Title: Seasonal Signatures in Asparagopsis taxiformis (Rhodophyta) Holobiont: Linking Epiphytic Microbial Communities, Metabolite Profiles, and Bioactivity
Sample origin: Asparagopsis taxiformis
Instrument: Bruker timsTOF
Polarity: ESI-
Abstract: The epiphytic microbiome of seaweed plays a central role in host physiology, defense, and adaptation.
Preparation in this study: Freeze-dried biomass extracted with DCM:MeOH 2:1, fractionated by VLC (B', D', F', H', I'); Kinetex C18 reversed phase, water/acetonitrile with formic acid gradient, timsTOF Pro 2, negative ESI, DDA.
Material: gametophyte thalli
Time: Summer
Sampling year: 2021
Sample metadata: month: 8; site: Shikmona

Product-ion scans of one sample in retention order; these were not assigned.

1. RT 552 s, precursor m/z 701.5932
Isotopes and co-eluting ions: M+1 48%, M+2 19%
#m/z	интенсивность
126.9049	7
305.0073	13
312.2872	23
476.2766	17
496.2832	14
516.2896	14
641.5728	100
642.5479	12
642.5738	77
643.5827	16
655.4208	7
656.4262	11

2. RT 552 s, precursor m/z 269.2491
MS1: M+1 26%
#m/z	интенсивность
269.2505	100

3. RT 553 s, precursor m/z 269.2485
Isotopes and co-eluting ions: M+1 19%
#m/z	интенсивность
141.2292	8
269.2498	100

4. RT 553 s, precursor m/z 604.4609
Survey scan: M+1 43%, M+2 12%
#m/z	интенсивность
126.9047	25
529.1927	12
604.4621	100

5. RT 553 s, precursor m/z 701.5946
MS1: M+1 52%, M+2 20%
#m/z	интенсивность
312.2917	19
313.2913	4
407.2662	4
448.2790	5
477.2837	4
641.5734	100
642.5773	34
643.5626	5
643.5836	11
656.4326	4

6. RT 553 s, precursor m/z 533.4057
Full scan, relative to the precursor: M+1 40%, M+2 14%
#m/z	интенсивность
126.9050	54
219.0834	4
387.2727	7
457.3514	8
473.3844	100
474.3876	45
474.4144	5
475.3865	8

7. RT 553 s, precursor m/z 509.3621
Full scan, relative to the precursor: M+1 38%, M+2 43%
#m/z	интенсивность
255.2272	40
461.3621	100
462.3570	34

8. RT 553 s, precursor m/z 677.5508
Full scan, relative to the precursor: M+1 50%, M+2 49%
#m/z	интенсивность
126.9049	100

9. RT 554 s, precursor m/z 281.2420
#m/z	интенсивность
225.0525	100

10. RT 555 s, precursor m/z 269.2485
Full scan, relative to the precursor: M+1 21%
#m/z	интенсивность
269.2487	100

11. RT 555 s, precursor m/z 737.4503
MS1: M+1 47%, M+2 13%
#m/z	интенсивность
479.3100	2
737.4504	100

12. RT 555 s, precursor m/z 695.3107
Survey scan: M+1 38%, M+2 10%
#m/z	интенсивность
695.3107	100

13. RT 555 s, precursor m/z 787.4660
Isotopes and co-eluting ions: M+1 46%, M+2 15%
#m/z	интенсивность
126.9040	12
253.2208	10
255.2371	15
785.4506	10
785.6755	16
787.4675	100

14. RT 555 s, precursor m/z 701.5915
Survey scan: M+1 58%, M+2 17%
#m/z	интенсивность
312.2901	15
313.2989	10
456.2659	5
457.2758	6
496.2856	7
516.2891	6
641.5703	100
642.5765	49
643.5775	14

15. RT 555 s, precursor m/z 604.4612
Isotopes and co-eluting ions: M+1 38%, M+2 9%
#m/z	интенсивность
126.9048	39
467.2165	9
529.1965	10
546.2126	8
604.4634	100

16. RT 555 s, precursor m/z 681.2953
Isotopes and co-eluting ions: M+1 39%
#m/z	интенсивность
126.9055	100
681.2912	53

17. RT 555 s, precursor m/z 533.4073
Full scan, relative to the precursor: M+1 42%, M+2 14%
#m/z	интенсивность
126.9050	42
249.1508	4
473.3841	100
474.3882	48
475.3842	6
475.3966	6

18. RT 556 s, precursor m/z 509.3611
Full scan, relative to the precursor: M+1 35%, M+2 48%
#m/z	интенсивность
126.9046	100
443.3517	63
462.3672	63

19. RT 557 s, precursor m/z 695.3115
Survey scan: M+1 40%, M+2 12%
#m/z	интенсивность
126.9064	25
695.3098	100

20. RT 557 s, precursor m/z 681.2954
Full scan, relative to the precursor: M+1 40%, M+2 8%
#m/z	интенсивность
126.9054	100
681.2939	32

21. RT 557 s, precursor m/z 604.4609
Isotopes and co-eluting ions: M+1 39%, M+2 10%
#m/z	интенсивность
126.9054	52
257.2083	12
531.2032	11
602.4462	11
604.4606	100

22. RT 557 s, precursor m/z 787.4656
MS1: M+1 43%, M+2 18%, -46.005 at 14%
#m/z	интенсивность
126.9054	22
463.2893	20
770.6412	17
785.4506	33
787.4662	100

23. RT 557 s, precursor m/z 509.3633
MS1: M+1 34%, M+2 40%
#m/z	интенсивность
126.9048	88
255.2291	92
444.3522	73
455.8276	77
464.3654	100

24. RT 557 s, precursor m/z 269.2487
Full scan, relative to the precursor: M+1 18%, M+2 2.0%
#m/z	интенсивность
164.9910	2
269.2485	100

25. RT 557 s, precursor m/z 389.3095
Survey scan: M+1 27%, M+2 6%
#m/z	интенсивность
329.2900	100

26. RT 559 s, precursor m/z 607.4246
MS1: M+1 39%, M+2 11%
#m/z	интенсивность
257.2119	100
349.2078	18
605.4453	14
607.4240	90

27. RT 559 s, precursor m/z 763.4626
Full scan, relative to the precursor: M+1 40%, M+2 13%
#m/z	интенсивность
255.2335	6
763.4650	100

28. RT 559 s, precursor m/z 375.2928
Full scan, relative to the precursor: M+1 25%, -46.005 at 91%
#m/z	интенсивность
281.2478	100

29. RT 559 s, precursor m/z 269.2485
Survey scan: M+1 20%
#m/z	интенсивность
154.4065	2
269.2487	100

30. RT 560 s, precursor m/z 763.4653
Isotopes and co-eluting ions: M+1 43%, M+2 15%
#m/z	интенсивность
126.9053	4
763.4655	100

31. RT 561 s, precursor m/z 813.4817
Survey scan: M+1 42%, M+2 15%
#m/z	интенсивность
255.2302	3
740.5217	3
813.4810	100

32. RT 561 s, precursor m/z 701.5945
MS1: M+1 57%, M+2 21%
#m/z	интенсивность
126.9060	11
305.0038	4
312.2928	17
313.2907	5
496.2788	6
516.2906	3
641.5333	5
641.5714	100
642.5737	45
643.5784	13

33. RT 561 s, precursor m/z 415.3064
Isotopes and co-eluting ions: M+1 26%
#m/z	интенсивность
255.2323	100

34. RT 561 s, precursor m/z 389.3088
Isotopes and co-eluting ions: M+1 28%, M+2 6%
#m/z	интенсивность
329.2880	100

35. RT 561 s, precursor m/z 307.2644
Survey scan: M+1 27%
#m/z	интенсивность
307.2635	100

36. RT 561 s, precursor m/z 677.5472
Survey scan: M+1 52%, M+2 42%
#m/z	интенсивность
126.9035	100

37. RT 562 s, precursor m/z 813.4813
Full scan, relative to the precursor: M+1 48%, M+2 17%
#m/z	интенсивность
126.9049	1
255.2338	1
279.2263	1
339.3245	1
340.3282	1
753.5356	1
813.4803	100

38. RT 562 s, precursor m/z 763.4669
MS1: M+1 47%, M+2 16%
#m/z	интенсивность
161.0961	4
529.2534	6
763.4612	100

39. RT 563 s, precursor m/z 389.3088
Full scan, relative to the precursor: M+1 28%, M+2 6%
#m/z	интенсивность
329.2874	100

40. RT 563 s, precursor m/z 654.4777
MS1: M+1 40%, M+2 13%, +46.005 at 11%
#m/z	интенсивность
126.9056	30
282.2807	28
283.2838	15
312.2872	17
654.4742	100

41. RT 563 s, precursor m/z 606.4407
#m/z	интенсивность
126.9033	18
257.2127	42
606.4359	100

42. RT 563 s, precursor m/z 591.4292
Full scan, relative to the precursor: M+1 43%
#m/z	интенсивность
161.0966	40
257.2115	66
258.2141	34
333.2108	30
337.1673	37
349.2074	55
350.2090	15
533.3512	32
591.4266	100

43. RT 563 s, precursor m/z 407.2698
#m/z	интенсивность
389.2565	100
390.2443	18
390.2566	42

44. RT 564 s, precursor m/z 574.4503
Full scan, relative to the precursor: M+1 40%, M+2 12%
#m/z	интенсивность
243.1942	10
269.2458	17
495.2657	4
572.4379	4
574.4510	100

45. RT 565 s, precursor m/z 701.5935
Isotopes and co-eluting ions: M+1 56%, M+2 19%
#m/z	интенсивность
126.9038	6
312.2768	3
312.2908	21
476.2722	6
641.5720	100
642.4842	4
642.5723	58
643.5729	20

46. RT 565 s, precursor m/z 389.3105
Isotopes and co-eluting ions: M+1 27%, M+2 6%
#m/z	интенсивность
329.2884	100
330.2873	43

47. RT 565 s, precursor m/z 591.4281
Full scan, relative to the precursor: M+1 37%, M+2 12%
#m/z	интенсивность
161.0990	47
241.2180	52
257.2123	88
282.2520	24
333.2103	56
349.2077	64
350.2078	23
533.3490	42
589.4181	18
591.4265	100

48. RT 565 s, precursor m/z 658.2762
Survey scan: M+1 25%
#m/z	интенсивность
126.9055	100
428.2256	39
593.3193	40

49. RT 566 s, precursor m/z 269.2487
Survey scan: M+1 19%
#m/z	интенсивность
269.2486	100
269.2773	2

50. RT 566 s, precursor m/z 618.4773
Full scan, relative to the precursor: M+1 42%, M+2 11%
#m/z	интенсивность
126.9044	15
363.1842	21
531.3677	22
532.3762	11
533.3661	8
601.4509	18
602.4459	11
603.4500	11
618.4771	100

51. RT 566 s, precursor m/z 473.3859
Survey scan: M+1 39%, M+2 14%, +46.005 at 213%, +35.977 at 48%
#m/z	интенсивность
353.2114	21
473.3831	100

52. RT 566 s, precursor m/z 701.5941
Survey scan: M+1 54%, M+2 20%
#m/z	интенсивность
126.9060	4
284.9954	3
312.2889	13
313.2965	5
496.2797	5
641.5721	100
642.5733	66
642.6140	3
643.5743	17

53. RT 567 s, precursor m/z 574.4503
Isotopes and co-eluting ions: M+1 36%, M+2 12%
#m/z	интенсивность
255.2283	11
269.2481	52
333.2128	11
511.2575	11
574.4500	100

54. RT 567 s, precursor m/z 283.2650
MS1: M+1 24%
#m/z	интенсивность
282.2500	33
282.2658	8
283.2643	100

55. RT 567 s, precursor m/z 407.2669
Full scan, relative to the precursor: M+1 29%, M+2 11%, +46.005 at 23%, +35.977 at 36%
#m/z	интенсивность
389.2529	100
390.2527	34
390.2672	14
407.2614	63

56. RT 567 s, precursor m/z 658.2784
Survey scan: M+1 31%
#m/z	интенсивность
126.9057	100

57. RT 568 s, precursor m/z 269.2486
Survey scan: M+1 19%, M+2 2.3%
#m/z	интенсивность
269.2485	100

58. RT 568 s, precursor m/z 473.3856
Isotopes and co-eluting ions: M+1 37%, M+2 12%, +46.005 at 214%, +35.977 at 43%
#m/z	интенсивность
219.0885	21
473.3863	100

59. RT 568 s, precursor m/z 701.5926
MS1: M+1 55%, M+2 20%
#m/z	интенсивность
312.2911	11
313.2958	2
496.2797	3
641.5722	100
642.3845	3
642.5749	48
643.0483	2
643.5759	15

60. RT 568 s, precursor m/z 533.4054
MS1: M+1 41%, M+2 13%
#m/z	интенсивность
126.9051	22
213.1867	9
473.3419	2
473.3842	100
474.3880	31
475.2139	3
475.3828	10

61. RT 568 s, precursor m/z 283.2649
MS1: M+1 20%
#m/z	интенсивность
282.2483	22
283.2648	100

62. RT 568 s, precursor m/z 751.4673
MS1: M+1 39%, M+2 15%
#m/z	интенсивность
126.9057	26
282.2709	13
751.4679	100

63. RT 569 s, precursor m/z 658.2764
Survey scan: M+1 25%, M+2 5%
#m/z	интенсивность
126.9039	100
